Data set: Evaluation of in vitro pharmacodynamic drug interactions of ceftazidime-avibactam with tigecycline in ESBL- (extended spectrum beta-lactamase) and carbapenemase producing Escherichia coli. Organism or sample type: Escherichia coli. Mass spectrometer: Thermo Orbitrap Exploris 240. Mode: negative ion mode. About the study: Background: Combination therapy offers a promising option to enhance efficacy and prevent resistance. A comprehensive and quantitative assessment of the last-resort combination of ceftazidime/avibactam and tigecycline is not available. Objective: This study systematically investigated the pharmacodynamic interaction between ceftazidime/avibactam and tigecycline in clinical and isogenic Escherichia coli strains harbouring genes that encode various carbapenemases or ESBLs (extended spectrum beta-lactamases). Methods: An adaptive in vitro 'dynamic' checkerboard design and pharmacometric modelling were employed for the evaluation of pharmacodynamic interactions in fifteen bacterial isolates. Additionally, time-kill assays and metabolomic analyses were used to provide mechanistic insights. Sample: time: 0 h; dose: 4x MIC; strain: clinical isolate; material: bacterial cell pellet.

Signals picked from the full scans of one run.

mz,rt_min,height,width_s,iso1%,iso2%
162.9401,8.36,3.7e5,13,-,-
94.9655,8.36,6.1e4,17,-,-
73.0296,8.37,3.1e5,14,-,-
123.9022,8.37,1.6e5,35,-,-
61.0181,8.38,1.9e6,3,-,-
217.0032,8.38,1.0e6,49,-,-
132.8682,8.43,3.7e5,4,-,-
146.9661,8.46,1.3e6,13,-,-
203.0232,8.46,1.2e5,51,-,-
180.9237,8.46,9.4e4,19,-,-
236.9714,8.46,7.7e4,49,-,-
61.0182,8.51,1.9e6,4,-,-
73.0296,8.51,3.2e5,4,-,-
250.9817,8.51,9.2e4,22,-,-
132.8681,8.53,3.6e5,4,-,-
68.0142,8.54,6.2e4,41,-,-
73.0295,8.55,3.1e5,8,-,-
179.0383,8.55,8.2e4,6,-,-
61.0205,8.57,6.2e4,5,-,-
146.9661,8.59,1.3e6,3,-,-
179.0383,8.59,8.6e4,2,-,-
61.0181,8.61,1.8e6,4,-,-
61.0181,8.63,1.9e6,4,-,-
89.0245,8.63,6.3e5,9,-,-
136.8634,8.63,1.3e5,22,-,-
85.9997,8.63,9.8e4,36,-,-
83.0251,8.64,3.6e5,9,-,-
125.9005,8.64,6.5e4,34,-,-
146.9661,8.65,1.3e6,3,-,-
134.8663,8.65,1.5e5,32,-,-
179.0382,8.65,1.0e5,6,-,-
168.8364,8.66,5.2e5,4,-,-
125.0180,8.69,1.0e5,6,-,-
61.0181,8.70,1.9e6,7,-,-
155.0019,8.70,2.8e5,37,-,-
60.0174,8.71,8.4e4,3,-,-
134.8948,8.72,3.4e5,2,-,-
73.0296,8.72,3.1e5,5,-,-
65.0146,8.72,1.2e5,23,-,-
208.9348,8.73,1.4e5,18,-,-
136.8633,8.73,1.4e5,3,-,-
172.8321,8.73,1.2e5,11,-,-
132.8680,8.74,5.5e5,14,-,-
172.8304,8.74,4.5e5,12,8,39
134.8651,8.74,3.0e5,30,-,-
170.8334,8.75,9.3e5,12,-,-
136.8918,8.75,1.2e5,8,-,-
194.9060,8.76,7.2e4,10,-,-
116.9287,8.77,8.4e4,11,-,-
127.0014,8.78,5.6e5,7,-,-
119.9471,8.78,2.2e5,19,-,-
121.9442,8.78,6.9e4,20,-,-
83.0252,8.79,4.6e5,4,-,-
158.9393,8.79,2.6e5,6,-,-
137.1047,8.79,2.4e5,8,-,-
159.0776,8.80,2.1e5,2,-,-
352.2136,8.80,2.0e5,2,-,-
258.1824,8.80,1.8e5,2,-,-
266.0744,8.80,8.5e4,2,-,-
688.4920,8.80,6.4e4,37,-,-
320.9972,8.81,4.7e5,4,-,-
179.0383,8.81,4.2e5,4,-,-
375.1793,8.81,8.8e4,2,-,-
61.2260,8.82,8.8e5,9,-,-
403.0006,8.82,8.8e5,5,-,-
485.0034,8.82,8.8e5,3,-,-
567.0060,8.82,6.8e5,5,-,-
649.0090,8.82,5.5e5,4,-,-
196.9945,8.82,3.2e5,3,-,-
390.0011,8.82,2.5e5,4,-,-
731.0121,8.82,2.4e5,2,-,-
574.9928,8.82,2.2e5,2,-,-
299.0063,8.82,1.9e5,4,-,-
365.0319,8.82,1.9e5,3,-,-
523.0009,8.83,2.8e5,3,-,-
472.0038,8.83,1.6e5,2,-,-
362.9824,8.84,2.1e6,11,-,-
209.0044,8.84,2.1e6,16,-,-
140.9939,8.84,1.8e6,8,-,-
444.9851,8.84,1.6e6,8,20,-
387.0088,8.84,1.4e6,5,-,-
526.9880,8.84,1.2e6,11,-,-
280.9787,8.84,1.1e6,9,-,-
690.9929,8.84,5.4e5,12,-,-
223.0127,8.84,4.4e5,2,-,-
223.0271,8.84,4.2e5,4,-,-
872.5374,8.84,4.0e5,7,-,-
447.0351,8.84,3.7e5,14,-,-
749.0314,8.84,3.0e5,3,-,-
118.9696,8.85,9.1e5,7,-,-
304.9493,8.85,6.4e5,12,-,-
386.9215,8.85,6.0e5,7,-,-
387.0477,8.85,5.8e5,12,-,-
364.9794,8.85,5.3e5,12,-,-
282.9757,8.85,4.8e5,7,-,-
551.0537,8.85,4.7e5,4,-,-
790.0331,8.85,4.7e5,8,78,-
468.8887,8.85,4.0e5,12,-,-
831.5366,8.85,3.6e5,8,-,-
76.2563,8.85,3.6e5,3,-,-
142.0232,8.85,3.2e5,4,-,-
112.9857,8.85,2.8e5,3,-,-
283.0286,8.85,2.8e5,7,-,-
276.9918,8.85,2.5e5,4,-,-
463.0121,8.85,2.1e5,4,-,-
70.4495,8.85,1.6e5,2,-,-
608.9908,8.86,7.0e5,8,-,-
799.0457,8.86,7.0e5,10,-,-
358.9953,8.86,3.2e5,12,-,-
440.9985,8.86,2.0e5,7,-,-
756.0390,8.87,1.5e6,8,65,-
772.9960,8.87,3.0e5,4,-,-
137.7593,8.87,2.2e5,11,-,-
527.9914,8.87,2.1e5,4,-,-
70.3380,8.88,1.6e6,11,-,-
797.5430,8.88,1.5e6,6,-,-
879.5453,8.88,1.0e6,11,112,-
783.0250,8.88,7.6e5,14,27,-
79.4495,8.88,6.6e5,10,-,-
446.9823,8.88,5.5e5,6,-,-
96.7576,8.88,5.0e5,7,-,-
528.9848,8.88,4.4e5,11,-,-
867.0196,8.88,4.1e5,6,-,-
198.9757,8.88,3.3e5,7,-,-
610.9877,8.88,2.8e5,11,-,-
319.0387,8.88,1.8e5,7,-,-
292.0109,8.89,7.4e5,13,-,-
872.0358,8.89,5.5e5,10,-,-
539.0215,8.89,2.4e5,14,-,-
831.0349,8.90,7.9e5,10,-,-
469.0123,8.91,7.9e5,9,-,-
551.0045,8.91,6.1e5,12,-,-
809.0216,8.91,3.6e5,7,-,-
61.3379,8.91,2.6e5,11,-,-
305.0043,8.91,2.4e5,7,-,-
551.2085,8.91,2.3e5,13,-,-
865.0282,8.92,5.1e5,9,-,-
223.0127,8.92,4.6e5,7,-,-
550.8569,8.92,2.7e5,5,-,-
117.2577,8.92,2.0e5,7,-,-
523.0014,8.92,2.0e5,7,-,-
88.5611,8.92,1.9e5,7,-,-
158.9392,8.93,3.2e5,14,-,-
305.0385,8.94,5.7e5,7,-,-
304.9531,8.94,4.7e5,6,-,-
387.0537,8.94,2.4e5,5,-,-
469.0479,8.95,8.0e5,12,-,-
141.0229,8.95,6.2e5,9,-,-
82.0031,8.95,1.7e5,10,-,-
141.0400,8.96,1.8e6,7,-,-
305.0350,8.96,1.1e6,9,-,-
223.0269,8.96,3.7e5,4,-,-
96.7573,8.96,3.3e5,4,-,-
283.0286,8.96,3.1e5,27,-,-
768.0201,8.96,3.0e5,9,-,-
580.0589,8.97,2.5e5,5,-,-
387.0118,8.98,1.2e6,12,-,-
256.0537,8.98,5.5e5,6,-,-
440.9983,8.98,2.7e5,3,-,-
731.0117,8.98,2.7e5,12,-,-
137.1046,8.98,2.4e5,7,-,-
830.0750,8.98,2.0e5,4,-,-
850.0232,8.98,1.9e5,8,-,-
420.0603,8.99,1.4e6,6,14,-
502.0630,8.99,1.2e6,6,-,-
170.0437,8.99,5.2e5,7,-,-
498.0557,8.99,3.4e5,4,-,-
416.0532,8.99,2.9e5,7,-,-
141.0398,9.01,1.4e6,8,-,-
338.0569,9.01,1.1e6,6,-,-
584.0657,9.01,8.3e5,5,-,-
666.0684,9.01,5.4e5,7,-,-
88.0404,9.01,4.8e5,11,-,-
748.0711,9.01,4.6e5,6,-,-
305.0982,9.01,3.5e5,5,-,-
170.0920,9.01,1.7e5,98,-,-
222.9758,9.01,1.5e5,6,-,-
140.9949,9.02,1.1e6,3,-,-
345.0159,9.02,3.5e5,24,-,-
172.9580,9.02,3.3e5,17,-,-
574.9937,9.02,2.8e5,9,-,-
492.9907,9.02,2.0e5,6,-,-
381.0100,9.02,1.5e5,24,-,-
92.0476,9.03,1.8e6,9,-,-
390.0012,9.03,3.4e5,12,-,-
427.0191,9.04,2.2e5,15,-,-
404.0037,9.04,1.6e5,4,-,-
143.9915,9.05,9.3e5,25,-,-
509.0218,9.05,1.9e5,7,-,-
269.2124,9.05,1.4e5,195,-,-
141.0406,9.06,1.1e6,4,-,-
656.9964,9.06,2.4e5,10,-,-
486.0066,9.06,1.3e5,7,-,-
605.0038,9.06,8.8e4,8,-,-
196.9945,9.07,4.5e5,10,-,-
241.0807,9.07,3.6e5,6,-,-
141.0244,9.07,3.5e5,18,-,-
159.0777,9.07,3.4e5,6,-,-
472.0039,9.07,2.6e5,11,-,-
305.0084,9.07,2.0e5,6,-,-
